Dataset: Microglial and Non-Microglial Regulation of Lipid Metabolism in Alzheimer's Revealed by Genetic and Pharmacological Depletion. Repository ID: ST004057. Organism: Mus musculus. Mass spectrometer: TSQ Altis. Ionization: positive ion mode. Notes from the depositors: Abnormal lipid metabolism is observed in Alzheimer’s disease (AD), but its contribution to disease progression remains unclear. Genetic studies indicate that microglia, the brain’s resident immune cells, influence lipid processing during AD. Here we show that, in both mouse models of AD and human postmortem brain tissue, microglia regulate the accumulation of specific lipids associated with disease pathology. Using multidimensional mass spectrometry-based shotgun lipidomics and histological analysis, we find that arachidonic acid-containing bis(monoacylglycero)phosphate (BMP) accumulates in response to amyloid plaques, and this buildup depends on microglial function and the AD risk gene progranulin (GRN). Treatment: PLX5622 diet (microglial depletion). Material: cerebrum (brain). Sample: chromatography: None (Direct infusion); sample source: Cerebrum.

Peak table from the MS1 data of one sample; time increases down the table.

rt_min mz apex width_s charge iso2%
1.70 948.6 2.8e5 6 - -
1.70 908.4 2.4e5 27 - -
1.70 988.5 1.9e5 11 - -
1.71 868.2 2.2e5 3 - -
1.71 608.2 1.1e5 25 - -
1.72 873.1 2.3e5 11 - -
1.72 911.4 2.1e5 20 - -
1.72 979.7 2.0e5 5 - -
1.72 894.1 2.0e5 14 - -
1.72 659.8 2.0e5 10 - -
1.72 950.3 1.7e5 24 - -
1.74 941.2 2.4e5 6 - -
1.74 956.5 1.8e5 8 - -
1.74 633.3 1.6e5 8 - -
1.74 614.7 1.3e5 5 - -
1.74 656.8 1.1e5 3 - -
1.75 722.3 6.7e5 8 - -
1.75 711.8 3.0e5 8 - -
1.75 884.9 2.5e5 8 - -
1.75 719.4 2.5e5 12 - -
1.75 874.0 2.3e5 8 - -
1.75 881.1 2.2e5 10 - -
1.75 965.8 2.0e5 18 - -
1.75 922.1 2.0e5 8 - -
1.76 717.6 3.2e5 17 - -
1.76 994.5 2.2e5 9 - -
1.76 608.8 1.5e5 7 - -
1.78 925.6 2.6e5 20 - -
1.78 923.2 2.3e5 27 - -
1.78 863.0 1.9e5 7 - -
1.78 629.9 1.5e5 7 - -
1.78 658.2 1.5e5 7 - -
1.78 602.7 1.3e5 8 - -
1.79 748.5 7.7e5 8 - -
1.79 907.7 2.4e5 5 - -
1.79 985.5 2.3e5 13 - -
1.79 995.1 2.2e5 17 - -
1.79 977.7 2.1e5 7 - -
1.79 668.5 2.0e5 21 - -
1.79 892.1 2.0e5 15 - -
1.79 685.3 1.2e5 15 - -
1.80 876.4 2.8e5 18 - -
1.80 939.8 2.6e5 36 - -
1.80 882.1 2.2e5 10 - -
1.80 643.5 1.6e5 14 - -
1.80 649.9 1.2e5 10 - -
1.82 955.8 2.3e5 5 - -
1.82 652.0 2.1e5 6 - -
1.82 952.1 2.0e5 16 - -
1.82 645.8 1.9e5 14 - -
1.82 917.2 1.9e5 14 - -
1.82 634.0 1.7e5 18 - -
1.82 611.6 1.5e5 16 - -
1.83 716.6 3.2e5 30 - -
1.83 853.9 2.8e5 15 - -
1.83 941.9 2.1e5 8 - -
1.83 904.2 1.8e5 8 - -
1.83 846.1 1.8e5 5 - -
1.84 915.8 3.0e5 35 - -
1.84 885.9 1.9e5 9 - -
1.86 825.9 1.9e5 8 - -
1.86 884.1 1.9e5 6 - -
1.87 730.4 5.0e5 11 - -
1.87 845.3 3.1e5 7 - -
1.87 688.8 2.2e5 21 - -
1.87 638.1 1.4e5 12 - -
1.88 896.3 3.3e5 14 - -
1.88 870.0 2.8e5 28 - -
1.88 894.9 2.4e5 15 - -
1.90 868.2 2.3e5 9 - -
1.90 936.1 2.0e5 20 - -
1.90 619.5 1.8e5 28 - -
1.91 748.7 9.3e5 5 - -
1.91 984.2 1.9e5 5 - -
1.91 705.8 1.6e5 7 - -
1.92 715.1 1.9e5 25 - -
1.94 864.9 3.4e5 5 - -
1.94 911.2 2.0e5 5 - -
